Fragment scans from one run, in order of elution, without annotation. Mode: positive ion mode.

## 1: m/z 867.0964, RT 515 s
166.1418;0.05|307.1505;0.06|479.3644;0.06|489.1974;0.06|585.3895;0.07|844.9211;0.07|863.6354;0.33|863.7273;0.06
864.1218;0.07|864.5208;0.05|864.6036;0.13|864.6443;0.11|865.5742;0.29|867.0967;1.00

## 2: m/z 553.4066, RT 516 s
175.1138;0.06|223.1808;0.05|299.1639;0.08|310.3068;0.05|397.3431;0.05|418.3678;0.05|506.4655;0.09|507.4765;0.05
550.6270;0.30|551.3724;0.07|551.4338;0.13|551.5217;0.06|551.6402;0.13|553.4087;1.00

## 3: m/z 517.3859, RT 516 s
129.0478;0.11|147.0774;0.09|168.0880;0.10|175.1120;0.10|185.1515;0.11|233.1102;0.29|234.1180;0.24|261.1422;0.12
459.5207;0.09|515.3517;0.18|515.3899;0.28|515.4649;0.12|515.8661;0.10|517.3843;1.00

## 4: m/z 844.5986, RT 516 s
108.0892;0.42|144.1176;0.30|166.1281;0.29|177.0943;0.30|215.1487;0.34|291.2116;0.54|555.3560;0.29|677.5094;0.35
679.4841;0.34|737.5106;0.40|840.6906;0.32|841.6041;1.00|842.5611;0.42|842.6149;0.50

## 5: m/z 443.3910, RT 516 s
107.0829;0.31|135.1176;0.53|163.1463;0.25|177.1610;0.47|179.1813;0.24|185.1324;0.31|203.1868;0.33|204.1815;0.36
222.1870;0.27|271.1296;0.24|425.3830;0.47|426.3774;0.24|441.3018;1.00|441.3679;0.56

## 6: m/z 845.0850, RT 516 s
108.0866;0.09|117.0904;0.10|159.1416;0.11|175.1304;0.09|185.1193;0.06|262.1955;0.07|291.2172;0.09|841.4832;0.07
841.5665;0.13|841.6834;0.06|842.5688;0.14|842.6271;0.07|843.5822;0.31|845.0828;1.00

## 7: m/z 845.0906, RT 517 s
117.0921;0.05|204.1539;0.04|291.2224;0.08|415.2927;0.03|429.3105;0.04|476.3255;0.03|841.5982;0.07|842.0887;0.04
842.5464;0.04|842.6109;0.05|842.6398;0.06|843.1047;0.07|843.5848;0.14|845.0800;1.00

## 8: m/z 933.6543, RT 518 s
87.0436;0.04|263.1581;0.04|425.3380;0.04|637.4164;0.04|734.4876;0.04|737.5114;0.04|923.6163;0.04|929.6415;0.06
929.7098;0.05|930.5784;0.04|930.6867;0.05|931.6582;0.04|931.7160;0.07|933.6486;1.00

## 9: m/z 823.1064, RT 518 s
99.0792;0.09|108.0863;0.09|117.0905;0.17|137.1043;0.10|175.1332;0.10|233.1704;0.17|261.2249;0.07|262.1849;0.08
819.5411;0.11|819.6188;1.00|820.4445;0.06|820.5176;0.16|820.6156;0.64|821.5280;0.07

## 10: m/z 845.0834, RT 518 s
147.1181;0.03|175.1320;0.04|223.0905;0.02|228.2088;0.03|284.2128;0.02|529.3712;0.03|841.5724;0.06|842.0887;0.04
842.5647;0.06|842.6462;0.05|843.1056;0.05|843.1652;0.03|843.5794;0.16|845.0809;1.00

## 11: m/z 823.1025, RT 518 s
115.0747;0.21|157.1204;0.25|166.1322;0.17|175.1335;0.34|233.1784;0.23|262.1956;0.13|291.2140;0.24|407.2953;0.17
819.5067;0.13|819.6152;1.00|820.2395;0.13|820.5457;0.15|820.6180;0.47|821.5872;0.33

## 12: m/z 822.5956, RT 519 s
99.0809;0.13|117.0901;0.40|166.1253;0.24|175.1350;0.27|197.0838;0.11|203.1320;0.13|227.2022;0.20|233.1780;0.38
262.1953;0.13|818.6049;0.16|819.4905;0.11|819.6147;1.00|820.6125;0.84|821.0659;0.12
